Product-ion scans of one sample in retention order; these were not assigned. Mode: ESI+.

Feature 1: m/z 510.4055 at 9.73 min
<pre>
(508.5798;100)
(373.2127;12)
(499.8623;12)
(508.3846;9)
(507.3716;9)
(377.2150;8)
(398.2295;8)
(499.3457;8)
(146.1198;7)
(409.3039;7)
(508.2938;7)
(455.3880;6)
(201.0775;6)
(507.5902;6)
(471.7997;6)
(283.1540;6)
(399.2625;6)
(439.1569;6)
(465.2963;6)
(269.1783;6)
(356.9977;6)
(507.2958;6)
(508.8620;6)
(282.3076;5)
(457.4880;5)
(493.5413;5)
(157.1210;5)
(210.1122;5)
(298.1735;5)
(343.1311;5)
(484.9725;5)
(492.4324;5)
(508.7586;5)
(330.2513;5)
(371.1621;5)
</pre>

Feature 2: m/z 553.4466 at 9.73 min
<pre>
(551.3372;100)
(550.5912;88)
(210.1151;79)
(550.7193;76)
(544.8935;73)
(495.2932;71)
(240.2731;69)
(543.3804;68)
(517.2965;65)
(551.9080;65)
(416.8701;64)
(434.1899;64)
(222.2281;63)
(307.2257;63)
(411.3191;63)
(507.3571;61)
(271.2816;60)
(410.3149;60)
(518.3062;60)
(153.1287;59)
(312.2964;59)
(329.2479;59)
(532.3473;59)
(373.2462;57)
(460.9459;56)
(485.1127;56)
(174.0286;55)
(311.2880;55)
(375.2824;53)
(551.4233;53)
(484.0834;52)
(549.9025;52)
(551.1738;51)
(243.1748;49)
(340.3578;49)
(510.0407;47)
</pre>

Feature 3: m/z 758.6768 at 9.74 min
<pre>
(671.5251;100)
(474.3805;35)
(684.5500;34)
(672.5250;27)
(685.5637;27)
(756.4381;20)
(415.2773;19)
(524.3961;18)
(522.5913;18)
(456.3685;17)
(475.3767;17)
(671.6048;17)
(142.1236;15)
(517.4142;14)
(459.3837;14)
(384.2703;13)
(673.5275;13)
(657.4996;13)
(533.4680;13)
(542.4990;13)
(382.1087;12)
(327.3001;12)
(400.2531;12)
(452.4757;12)
(295.2295;11)
(401.3046;11)
(460.1133;11)
(462.3824;11)
(544.3434;11)
(755.4807;11)
(414.2985;11)
(687.1630;11)
(699.5221;11)
(375.2902;11)
(507.3975;11)
(651.4728;11)
</pre>

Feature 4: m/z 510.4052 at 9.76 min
<pre>
(508.5802;100)
(507.3309;11)
(371.1641;10)
(232.1269;10)
(508.8683;10)
(166.0841;10)
(306.9256;9)
(373.2209;9)
(499.3440;9)
(306.8951;9)
(501.2533;9)
(298.1592;8)
(442.3454;8)
(242.2819;8)
(470.3527;8)
(263.8706;8)
(508.8055;8)
(311.1334;7)
(507.5585;7)
(395.0393;7)
(377.7841;7)
(331.1592;7)
(376.8681;7)
(423.0472;7)
(442.8645;6)
(413.2945;6)
(449.7834;6)
(492.5578;6)
(397.2274;6)
(510.4055;5)
</pre>

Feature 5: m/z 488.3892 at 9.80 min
<pre>
(486.3436;100)
(477.8387;79)
(471.3456;71)
(481.2766;71)
(362.0906;69)
(452.3018;68)
(486.5154;68)
(422.8957;63)
(486.4639;63)
(422.0410;62)
(286.9498;60)
(384.8279;60)
(477.3290;60)
(485.3347;60)
(375.1549;59)
(263.1503;57)
(203.9115;56)
(372.2778;53)
</pre>

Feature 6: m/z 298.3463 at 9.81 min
<pre>
(230.8675;100)
(265.1624;91)
(264.0839;87)
(286.6903;85)
(256.2645;81)
(235.8981;77)
(184.8937;75)
(229.2258;75)
(240.2328;72)
(107.0853;70)
(185.8886;70)
(274.1828;70)
(125.0589;68)
(81.0994;66)
(208.0722;66)
(257.2448;66)
</pre>

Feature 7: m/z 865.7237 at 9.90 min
<pre>
(226.9496;100)
(794.5242;72)
(824.8088;58)
(574.4118;55)
(131.0884;53)
(228.0310;52)
(362.9224;48)
(372.0276;48)
(859.3636;48)
(345.2047;47)
(495.5886;46)
(158.9590;45)
(329.2469;44)
(388.8501;43)
(227.0285;42)
(660.8000;42)
(252.8751;40)
(390.2403;40)
(861.6399;40)
(862.7032;40)
(515.1161;39)
(526.5041;39)
(561.3021;38)
(584.8835;38)
(730.4828;37)
(863.4743;37)
(566.8895;36)
(589.4155;36)
(723.6691;36)
(822.1995;36)
(828.8195;36)
(596.8148;35)
(842.7050;35)
(443.1273;34)
(562.2783;34)
(590.8171;34)
</pre>

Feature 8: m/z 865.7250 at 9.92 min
<pre>
(226.9511;100)
(794.5325;62)
(362.9236;59)
(726.9063;46)
(430.9107;41)
(136.1204;38)
(198.9806;38)
(579.4016;38)
(553.4297;38)
(826.4561;37)
(312.1411;36)
(461.2099;36)
(332.2677;35)
(425.0625;35)
(664.3270;35)
(449.3989;34)
(556.8520;33)
(862.7507;33)
(864.0428;33)
(728.7990;31)
(329.2390;30)
(389.2390;30)
(471.1362;30)
(206.0221;29)
(138.8688;28)
(218.9151;28)
(234.0739;28)
(297.2666;28)
(642.4682;28)
(480.5561;28)
(549.1785;28)
(227.9501;27)
(388.8442;27)
(734.5115;27)
(283.2606;26)
(435.3839;26)
</pre>

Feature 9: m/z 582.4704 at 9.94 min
<pre>
(447.9075;100)
(308.8916;47)
(226.9519;45)
(242.9268;43)
(580.3588;43)
(201.7694;36)
(299.1918;36)
(489.3027;36)
(517.2515;36)
(397.3050;35)
(409.2679;35)
(184.8892;34)
(446.8938;33)
(251.2112;33)
(328.2945;31)
(515.8813;30)
(362.9245;28)
(511.2100;28)
(533.2018;28)
(118.8630;28)
(447.3271;28)
(256.2059;26)
(378.8216;26)
(326.2320;25)
(572.4126;25)
(310.9162;25)
(483.2172;25)
(579.3591;25)
(260.8896;24)
(282.3077;24)
(333.1722;24)
(379.1741;24)
(482.2729;24)
(580.5530;24)
(330.2297;23)
(351.2094;23)
</pre>

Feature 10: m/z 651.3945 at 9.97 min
<pre>
(559.2662;100)
(633.3151;48)
(634.3066;36)
(560.2710;34)
(588.2701;25)
(226.9472;24)
(587.2629;23)
(362.9258;19)
(647.6060;19)
(438.2834;17)
(294.9479;16)
(474.2245;16)
(621.9187;16)
(648.4309;16)
(177.1662;15)
(406.3186;14)
(518.2361;14)
(173.0798;14)
(518.8228;14)
(587.2203;13)
(532.8066;13)
(549.3195;13)
(647.4433;13)
(407.3781;13)
(447.8913;13)
(491.2631;13)
(266.0375;13)
(447.2597;13)
(514.7790;13)
(430.8300;12)
(606.3916;12)
(617.8664;12)
(273.1495;12)
(452.2134;12)
(649.4401;12)
(195.0072;12)
</pre>

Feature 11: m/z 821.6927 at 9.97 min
<pre>
(226.9542;100)
(647.4872;53)
(817.8546;51)
(753.5406;50)
(362.9295;48)
(498.8954;43)
(755.0379;42)
(671.3110;41)
(410.4722;41)
(283.0168;40)
(378.8951;40)
(472.9024;40)
(541.2953;40)
(614.9913;40)
(465.2091;39)
(582.5105;39)
(684.8545;39)
(208.8854;38)
(342.3171;38)
(494.3461;38)
(818.6286;38)
(411.3353;37)
(772.9775;37)
(525.8576;36)
(817.4335;36)
(712.3684;35)
(288.9218;34)
(435.1316;34)
(818.5831;34)
(819.6694;34)
(446.8221;33)
(751.5102;33)
(392.3195;32)
(512.0334;32)
(771.8329;32)
(379.2244;32)
</pre>

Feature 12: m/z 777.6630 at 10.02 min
<pre>
(413.2656;100)
(393.2983;47)
(519.7607;35)
(338.7185;33)
(385.1756;29)
(386.2656;29)
(689.7621;25)
(238.9116;24)
(281.1617;23)
(387.1998;23)
(467.2119;22)
(157.1208;21)
(306.8941;21)
(387.1694;21)
(454.2333;21)
(439.2122;20)
(774.8585;20)
(377.2852;20)
(485.3488;20)
(711.9586;20)
(184.0711;19)
(432.3630;19)
(494.5623;19)
(504.8410;19)
(523.3049;19)
(527.1946;18)
(301.1490;18)
(386.2343;18)
(391.2505;17)
(385.2289;16)
(388.8440;16)
(226.9498;15)
(414.2691;14)
</pre>

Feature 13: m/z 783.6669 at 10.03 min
<pre>
(393.2967;100)
(413.2673;55)
(394.3002;26)
(414.2723;15)
(226.9497;7)
(395.3081;7)
(184.0715;7)
(394.3357;5)
(440.8943;4)
(124.9810;4)
(173.1083;4)
(259.9164;4)
(578.8706;4)
(589.4358;4)
(764.5250;4)
(779.5790;4)
(415.2799;3)
(781.3633;3)
(589.8948;3)
(592.2893;3)
(780.4793;3)
(376.9992;3)
(698.5428;3)
(200.1304;3)
(276.2655;3)
(386.7506;3)
(393.3554;3)
(697.5096;3)
(185.0729;3)
(652.4525;3)
(720.5692;3)
(721.5683;3)
(681.3018;3)
(322.3796;3)
(430.9244;3)
(302.1408;3)
</pre>

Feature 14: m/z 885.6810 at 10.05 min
<pre>
(495.2995;100)
(496.3007;41)
(413.2659;29)
(494.5638;14)
(414.2687;8)
(495.5715;6)
(497.3066;5)
(362.9250;3)
(415.2719;3)
(226.9530;3)
(301.1396;3)
(496.5684;2)
(429.2411;2)
(498.8995;2)
(498.3070;1)
(494.2076;1)
(496.0494;1)
(511.2174;1)
(201.0995;1)
(495.0130;1)
(498.2409;1)
(722.7008;1)
(413.1723;1)
(493.2115;1)
(413.3389;1)
(513.3118;1)
(193.9938;1)
(499.2444;1)
(144.0750;1)
(350.2134;1)
</pre>

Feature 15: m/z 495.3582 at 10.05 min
<pre>
(226.9508;100)
(415.2796;96)
(413.2635;83)
(429.2463;65)
(493.5465;53)
(363.1622;52)
(399.1183;48)
(242.2845;47)
(223.1272;45)
(381.1360;45)
(414.2796;45)
(476.4949;43)
(492.5371;42)
(108.0786;39)
(430.9320;39)
(414.2643;38)
(270.3117;37)
(302.2130;37)
(320.8555;37)
(369.1282;37)
(493.3764;37)
(400.0888;36)
(439.0114;36)
(269.9573;35)
(273.9550;34)
(492.3301;34)
(234.9421;33)
(268.2547;32)
(472.0189;32)
(493.4737;32)
(475.3231;27)
</pre>

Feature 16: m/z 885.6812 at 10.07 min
<pre>
(495.2978;100)
(494.5626;56)
(496.3023;46)
(413.2658;42)
(495.5686;26)
(414.2704;13)
(226.9529;9)
(497.3025;8)
(415.2686;8)
(362.9238;6)
(301.1366;6)
(513.2932;5)
(347.1852;5)
(498.3162;4)
(605.2387;4)
(882.6153;4)
(486.0407;4)
(498.8989;4)
(358.6676;4)
(470.8004;4)
(158.9608;4)
(492.3425;4)
(525.0896;4)
(245.0112;3)
(251.9488;3)
(496.3816;3)
(410.8781;3)
(514.1996;3)
(196.0582;3)
(424.8897;3)
(492.8813;3)
(498.2318;3)
(657.2985;3)
(408.6548;3)
(468.7993;3)
(515.2875;3)
</pre>

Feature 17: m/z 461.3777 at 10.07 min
<pre>
(417.2951;100)
(415.2738;71)
(458.3167;67)
(196.9787;60)
(445.3498;54)
(395.3033;53)
(150.1391;52)
(173.0897;52)
(421.2800;49)
(459.3459;49)
(459.2799;44)
(176.0260;43)
(260.0666;42)
(407.0074;42)
(360.8792;40)
(194.9843;39)
(416.2982;39)
(158.9640;38)
(458.3639;31)
</pre>

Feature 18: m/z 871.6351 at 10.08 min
<pre>
(413.2649;100)
(414.2667;36)
(480.5541;26)
(301.1399;20)
(226.9494;15)
(482.2492;13)
(803.5349;11)
(481.2546;8)
(481.5501;8)
(483.2636;7)
(804.5403;7)
(868.5769;7)
(189.0210;7)
(413.0508;6)
(415.2644;6)
(634.9197;6)
(687.2756;6)
(365.6993;6)
(431.1673;6)
(310.9115;6)
(431.2664;6)
(451.8777;6)
(483.3131;6)
(803.5969;6)
(182.0560;5)
(289.2253;5)
(290.0007;5)
(600.8754;5)
(869.4568;5)
(869.6831;5)
(223.0557;5)
(462.8816;5)
(137.0947;5)
(673.3208;5)
(867.6191;5)
(480.3636;5)
</pre>

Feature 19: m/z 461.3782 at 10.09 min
<pre>
(417.2979;100)
(416.1868;92)
(300.1447;91)
(321.0124;89)
(165.0853;87)
(228.0641;83)
(248.9199;83)
(269.0471;81)
(459.7920;81)
(158.9590;79)
(377.8645;75)
(363.3253;70)
(401.2982;70)
(416.2977;68)
(249.0486;66)
(459.3356;66)
(415.2774;64)
(205.0829;59)
</pre>

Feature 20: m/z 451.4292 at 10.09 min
<pre>
(413.2658;100)
(414.2707;19)
(301.1360;6)
(414.3420;5)
(431.2725;3)
(434.4666;2)
(189.0213;2)
(234.1924;2)
(414.3906;2)
(386.0617;2)
(405.0951;2)
(381.2913;2)
(385.2333;2)
(391.1528;2)
(413.2128;2)
(196.0973;2)
(419.2449;2)
(449.3227;2)
(181.9488;2)
(408.4258;2)
(250.8857;2)
(316.1435;2)
(374.3146;2)
(409.6963;2)
(417.0275;2)
(190.9876;2)
</pre>

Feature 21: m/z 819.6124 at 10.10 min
<pre>
(429.2387;100)
(430.2420;25)
(431.2416;12)
(226.9514;8)
(413.2655;6)
(432.2450;5)
(430.9485;5)
(334.1016;4)
(718.3853;4)
(790.0012;4)
(430.9155;4)
(320.8698;4)
(428.2679;4)
(123.1127;3)
(171.0618;3)
(398.2602;3)
(362.9276;3)
(498.9252;3)
(815.5267;3)
(260.1342;3)
(319.1684;3)
(344.9238;3)
(565.1175;3)
(133.0779;3)
(255.7181;3)
(349.2200;3)
(439.2241;3)
(509.2354;3)
(553.4060;3)
(591.3349;3)
(627.3921;3)
(786.5377;3)
(433.3020;3)
(440.2463;3)
(429.3101;3)
(738.5825;3)
</pre>

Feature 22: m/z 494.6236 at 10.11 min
<pre>
(226.9506;100)
(413.2667;77)
(414.2718;53)
(288.9232;37)
(492.5485;28)
(483.0596;27)
(492.4831;27)
(412.0741;26)
(247.0938;25)
(226.8793;24)
(373.2039;24)
(420.0979;24)
(373.9192;23)
(97.0983;22)
(190.0790;22)
(252.0317;22)
(312.3280;22)
(418.4357;22)
(455.3371;22)
(484.0616;22)
(90.9749;21)
(177.1106;21)
(211.0882;21)
(269.8677;21)
(454.3569;21)
(158.9645;20)
(184.0703;20)
(468.3098;20)
(341.2136;19)
(339.8844;19)
(356.8811;19)
(381.2885;19)
(399.2108;19)
(415.2765;19)
(177.8793;18)
</pre>

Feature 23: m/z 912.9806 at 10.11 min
<pre>
(522.5974;100)
(523.6025;48)
(524.6017;12)
(413.2710;5)
(545.2187;4)
(909.6520;4)
(883.5157;3)
(507.1645;3)
(605.2356;3)
(702.8764;3)
(875.4635;3)
(522.0410;3)
(158.9770;3)
(527.6202;3)
(353.1584;3)
(515.3660;3)
(521.5819;3)
(512.4026;3)
(302.2138;3)
(430.9208;3)
(554.1613;2)
(439.3337;2)
(269.1295;2)
(573.2100;2)
(757.4569;2)
(320.8706;2)
(414.2650;2)
(559.2644;2)
(522.9669;2)
(226.9497;2)
(265.9693;2)
(495.3464;2)
(502.8987;2)
(659.1639;2)
(910.6627;2)
(430.4707;2)
</pre>

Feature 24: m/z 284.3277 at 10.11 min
<pre>
(219.9841;100)
(196.9700;89)
(195.9307;73)
(272.0260;69)
(216.9182;64)
(221.9848;63)
(140.9850;61)
(240.0018;61)
(189.0408;59)
(197.9887;59)
(219.9088;59)
(105.8615;57)
(266.2838;37)
</pre>

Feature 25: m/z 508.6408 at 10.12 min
<pre>
(413.2672;100)
(306.8968;18)
(294.9698;12)
(183.0971;11)
(379.6740;11)
(421.2406;11)
(141.1693;11)
(499.8692;11)
(116.1090;10)
(237.0181;10)
(308.8810;9)
(316.8133;9)
(242.2882;9)
(305.1680;9)
(414.2679;9)
(462.9002;9)
(506.5444;9)
(302.8783;9)
(492.5472;9)
(158.9695;9)
(284.3372;9)
(372.1745;9)
(461.9803;9)
(465.1718;8)
(301.1460;8)
(439.1335;8)
(226.9508;7)
</pre>

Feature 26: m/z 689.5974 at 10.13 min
<pre>
(687.4455;100)
(414.2661;73)
(111.0875;64)
(422.9288;62)
(686.4304;62)
(237.1805;57)
(297.2466;57)
(687.5961;57)
(313.3028;56)
(362.9206;55)
(114.9818;52)
(226.9530;52)
(184.0946;51)
(211.1085;51)
(658.4285;49)
(377.2117;48)
(551.7377;48)
(653.5465;48)
(429.9631;47)
(574.2513;47)
(301.1388;45)
(411.3797;45)
(413.2584;45)
(466.3785;45)
(294.9338;35)
</pre>

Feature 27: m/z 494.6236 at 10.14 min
<pre>
(226.9494;100)
(414.2684;83)
(413.2637;66)
(362.9239;40)
(491.3139;38)
(242.9888;36)
(227.1912;34)
(242.2803;33)
(273.9525;31)
(292.8005;31)
(294.9435;31)
(311.8747;31)
(183.2153;29)
(226.9154;29)
(226.9993;29)
(288.9238;27)
(160.9904;27)
(363.1064;27)
(429.2910;27)
(390.0176;26)
(270.3175;25)
(415.2712;25)
(456.3568;25)
(492.4547;25)
(457.4073;25)
(489.8109;22)
</pre>

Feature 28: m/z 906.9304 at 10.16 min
<pre>
(522.5950;100)
(226.9511;45)
(413.2684;28)
(362.9265;16)
(770.8413;15)
(634.8763;14)
(566.8866;13)
(158.9616;12)
(521.5746;12)
(498.9061;10)
(523.6325;10)
(601.3691;10)
(840.9915;9)
(371.1671;9)
(552.2277;8)
(737.4320;8)
(839.0942;8)
(220.9305;8)
(657.1569;8)
(821.7385;8)
(516.3911;8)
(540.0916;8)
(216.9150;8)
(283.2775;8)
(514.3448;8)
(838.8348;8)
(172.0366;8)
(447.3178;8)
(522.6544;8)
(553.2241;8)
(657.5037;8)
(869.3149;8)
(430.9177;7)
(736.7946;7)
(174.9404;7)
(515.2568;7)
</pre>

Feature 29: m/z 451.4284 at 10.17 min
<pre>
(413.2655;100)
(414.2707;21)
(301.1393;8)
(263.1630;7)
(302.1511;7)
(189.0192;6)
(197.1270;6)
(202.0942;5)
(226.9509;5)
(401.2762;5)
(323.2232;5)
(127.8309;5)
(342.2356;5)
(449.3060;4)
</pre>

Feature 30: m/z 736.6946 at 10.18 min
<pre>
(734.5485;100)
(226.9500;83)
(430.9096;75)
(498.3730;45)
(733.5339;45)
(158.9615;45)
(362.9225;40)
(457.3683;39)
(387.8705;38)
(413.2664;36)
(732.5698;36)
(475.3832;33)
(145.1112;29)
(638.8175;29)
(236.1411;29)
(351.2871;29)
(180.9627;28)
(297.9842;28)
(345.1961;28)
(732.6097;28)
(456.3679;27)
(268.9366;27)
(348.2507;27)
(414.2672;27)
(144.1015;26)
(712.4312;26)
(346.2744;25)
(348.2867;25)
(733.5792;25)
(343.1823;24)
(343.2303;24)
(102.0536;24)
(480.3777;24)
(494.3632;24)
(345.2331;23)
(590.8568;23)
</pre>

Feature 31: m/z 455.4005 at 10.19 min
<pre>
(413.2657;100)
(414.2693;28)
(415.2647;16)
(171.0646;8)
(372.1675;7)
(414.3507;7)
(302.1407;6)
(301.1392;6)
(332.0286;6)
(413.3487;6)
(302.2999;6)
(385.1792;5)
(417.3126;5)
(269.1716;5)
(452.4873;5)
(256.2660;5)
(321.1305;5)
(367.7690;5)
(189.0159;5)
(398.9321;5)
(453.4782;5)
(453.3326;4)
</pre>

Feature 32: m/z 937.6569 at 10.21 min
<pre>
(551.2071;100)
(659.2457;83)
(627.2181;49)
(226.9506;37)
(552.2045;34)
(660.2553;29)
(628.2217;28)
(553.2119;12)
(703.8801;12)
(430.9109;11)
(596.2014;11)
(543.1942;10)
(661.2702;10)
(456.8450;10)
(242.9325;10)
(702.8510;10)
(919.5150;10)
(286.9901;9)
(458.9568;9)
(756.4426;9)
(895.7598;9)
(345.0277;9)
(603.1759;9)
(329.2392;8)
(355.2137;8)
(414.2828;8)
(300.2830;8)
(336.9229;8)
(413.2629;8)
(418.7892;8)
(482.2852;8)
(609.5109;8)
(832.8008;8)
(258.9677;8)
(551.3561;8)
(634.8674;8)
</pre>

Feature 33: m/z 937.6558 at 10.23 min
<pre>
(551.2062;100)
(659.2495;87)
(627.2194;80)
(226.9505;51)
(552.2064;51)
(660.2497;34)
(430.9109;21)
(661.2583;21)
(628.2195;20)
(629.2251;18)
(362.9313;17)
(629.2629;16)
(391.2004;14)
(320.8807;14)
(413.2644;14)
(354.7112;13)
(503.0362;13)
(174.0572;12)
(507.3294;12)
(838.8309;12)
(388.8745;12)
(539.2594;12)
(460.0058;11)
(784.2856;11)
(292.9463;11)
(343.2743;11)
(397.0147;11)
(604.0751;11)
(365.2015;11)
(574.4792;11)
(637.2491;11)
(277.1689;10)
(529.8336;10)
(681.0626;10)
(502.4027;10)
(578.8367;10)
</pre>

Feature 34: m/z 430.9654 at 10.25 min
<pre>
(226.9506;100)
(158.9628;23)
(429.2405;20)
(228.9585;16)
(362.9237;13)
(294.9410;12)
(311.2925;11)
(252.8767;8)
(428.3086;8)
(401.7870;7)
(429.3302;7)
(207.0289;6)
(210.9957;6)
(217.1615;6)
(227.9537;6)
(397.3409;6)
(428.7508;6)
(146.9820;6)
(155.0824;6)
(383.8530;6)
(162.9934;6)
(363.7320;6)
(411.3586;5)
(274.1269;5)
(193.1499;5)
(233.1437;5)
(313.2006;5)
(379.3364;5)
(281.2020;5)
(393.2934;5)
(388.8433;5)
(410.7139;5)
(320.8619;4)
</pre>

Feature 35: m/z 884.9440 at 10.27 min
<pre>
(494.5659;100)
(495.5690;36)
(226.9524;21)
(430.9115;16)
(430.9661;13)
(551.7609;10)
(158.9626;9)
(320.8669;9)
(441.1913;9)
(107.9681;9)
(270.9785;9)
(882.5538;9)
(230.9281;9)
(331.0145;9)
(561.3412;9)
(497.2671;9)
(284.2867;9)
(362.9236;9)
(492.5647;9)
(494.6699;9)
(611.9307;9)
(209.1011;8)
(336.9634;8)
(586.5607;8)
(592.5077;8)
(714.8396;8)
(746.8589;8)
(881.7556;8)
(358.9362;8)
(418.3419;8)
(420.8770;8)
(463.3111;8)
(496.2943;8)
(624.8295;8)
(650.8531;8)
(119.0865;8)
</pre>

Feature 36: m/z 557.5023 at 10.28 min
<pre>
(554.3739;100)
(553.8772;57)
(158.9606;53)
(555.8767;32)
(473.9802;31)
(508.7787;31)
(456.3650;30)
(418.8589;29)
(406.2141;28)
(444.0210;28)
(489.2979;28)
(492.3615;28)
(119.1125;27)
(315.2074;27)
(551.3777;27)
(555.3730;26)
(526.3730;26)
(226.9512;24)
(288.9284;24)
</pre>

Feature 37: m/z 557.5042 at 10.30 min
<pre>
(554.8627;100)
(555.4083;97)
(356.9265;91)
(493.5328;80)
(359.1063;77)
(489.2985;77)
(231.1401;75)
(430.9085;73)
(526.3325;73)
(505.4278;70)
(158.9746;69)
(226.9513;69)
(553.8854;67)
(253.1070;61)
(292.9164;61)
(196.1230;58)
(555.8398;58)
(421.8741;56)
(148.9378;55)
(288.9355;55)
(470.9490;55)
(544.1046;55)
(554.3871;55)
(352.9011;48)
</pre>

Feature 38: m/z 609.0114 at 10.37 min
<pre>
(200.9557;100)
(226.9476;91)
(577.3707;64)
(549.1408;63)
(221.1107;60)
(589.6716;59)
(605.3762;59)
(140.0812;56)
(539.6055;56)
(267.9680;54)
(510.5563;54)
(282.3094;53)
(566.5706;53)
(576.3871;51)
(577.2385;51)
(301.1382;50)
(358.8450;50)
(372.1658;50)
(333.1639;49)
(405.8280;49)
(269.8670;47)
(600.9187;47)
(401.8539;46)
(296.2998;45)
(404.9109;45)
(558.6514;45)
(336.9244;44)
(540.8891;41)
(607.3843;41)
(606.4102;36)
</pre>

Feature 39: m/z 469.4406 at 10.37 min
<pre>
(466.5325;100)
(467.5366;87)
(466.8218;50)
(467.3428;44)
(466.3232;30)
(413.2623;19)
(271.1669;17)
(466.4817;16)
(137.0974;15)
(402.2339;14)
(414.2702;14)
(467.4878;14)
(226.9494;14)
(451.3660;14)
(147.0086;13)
(467.7863;13)
(332.8163;13)
(243.2834;13)
(403.7957;13)
(407.9405;13)
(111.0791;13)
(398.2176;13)
(424.3704;13)
(240.2762;12)
(467.2856;12)
(158.9645;12)
(450.3367;12)
(278.8349;11)
(400.2810;11)
(436.4816;11)
(430.3198;11)
(435.1648;11)
(452.3657;11)
(427.2834;11)
(379.9205;10)
</pre>

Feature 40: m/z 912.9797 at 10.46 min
<pre>
(522.5958;100)
(523.5958;37)
(226.9536;25)
(430.9228;15)
(910.6724;14)
(524.6052;13)
(362.9195;11)
(577.2404;10)
(390.8551;9)
(495.5637;9)
(413.2645;9)
(746.6150;9)
(298.9094;9)
(301.2093;9)
(242.9238;9)
(455.3119;9)
(909.6966;8)
(456.8629;8)
(561.9783;8)
(747.9911;8)
(378.9456;8)
(448.9152;8)
(781.0756;8)
(516.2068;8)
(631.2576;8)
(301.1807;7)
(440.1768;7)
(408.9219;7)
(554.8317;7)
(492.5564;7)
(574.7524;7)
(747.0772;7)
(365.0732;7)
(571.0521;7)
(869.3345;7)
(354.8882;7)
</pre>

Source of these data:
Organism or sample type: Cyanobacteria
Mass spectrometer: maXis
Preparation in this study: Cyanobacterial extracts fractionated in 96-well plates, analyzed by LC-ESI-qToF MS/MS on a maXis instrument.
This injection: method: LC-ESI-qToF MS/MS, maXis
Study: Cyanobacteria
